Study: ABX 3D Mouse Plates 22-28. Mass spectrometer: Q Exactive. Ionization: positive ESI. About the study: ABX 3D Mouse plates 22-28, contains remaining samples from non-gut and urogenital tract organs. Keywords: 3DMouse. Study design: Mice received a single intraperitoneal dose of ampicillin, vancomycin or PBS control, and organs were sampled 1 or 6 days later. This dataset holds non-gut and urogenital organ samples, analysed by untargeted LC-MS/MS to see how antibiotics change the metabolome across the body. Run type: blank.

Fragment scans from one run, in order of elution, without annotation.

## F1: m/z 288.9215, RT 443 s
<pre>
90.977 : 100
220.934 : 26
242.906 : 11
84.960 : 5
224.897 : 4
270.998 : 3
</pre>

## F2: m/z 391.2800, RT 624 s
<pre>
149.023 : 100
71.086 : 17
80.948 : 12
93.925 : 7
81.870 : 7
</pre>

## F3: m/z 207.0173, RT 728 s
<pre>
115.964 : 100
165.113 : 37
133.974 : 33
148.086 : 16
190.097 : 12
184.002 : 11
124.087 : 9
166.097 : 9
165.991 : 4
58.066 : 3
123.044 : 3
</pre>

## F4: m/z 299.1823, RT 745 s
<pre>
299.183 : 100
90.977 : 30
253.176 : 11
211.095 : 4
</pre>

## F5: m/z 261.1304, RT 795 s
<pre>
261.131 : 100
90.976 : 3
58.066 : 3
189.090 : 2
114.932 : 2
116.889 : 2
70.990 : 2
54.036 : 1
</pre>

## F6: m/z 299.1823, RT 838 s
<pre>
299.182 : 100
253.176 : 10
90.977 : 3
91.034 : 3
117.976 : 2
88.876 : 2
</pre>

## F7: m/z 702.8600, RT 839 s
<pre>
226.951 : 100
158.964 : 85
90.976 : 69
520.900 : 9
170.210 : 8
88.868 : 6
</pre>

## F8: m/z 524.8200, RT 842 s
<pre>
184.889 : 100
252.876 : 68
320.863 : 30
300.900 : 6
300.937 : 6
109.865 : 5
</pre>

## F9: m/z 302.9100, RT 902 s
<pre>
256.885 : 100
238.878 : 48
84.960 : 39
228.892 : 9
282.850 : 8
286.847 : 8
56.965 : 8
292.837 : 8
255.884 : 7
159.065 : 7
187.878 : 6
208.884 : 6
268.834 : 6
</pre>
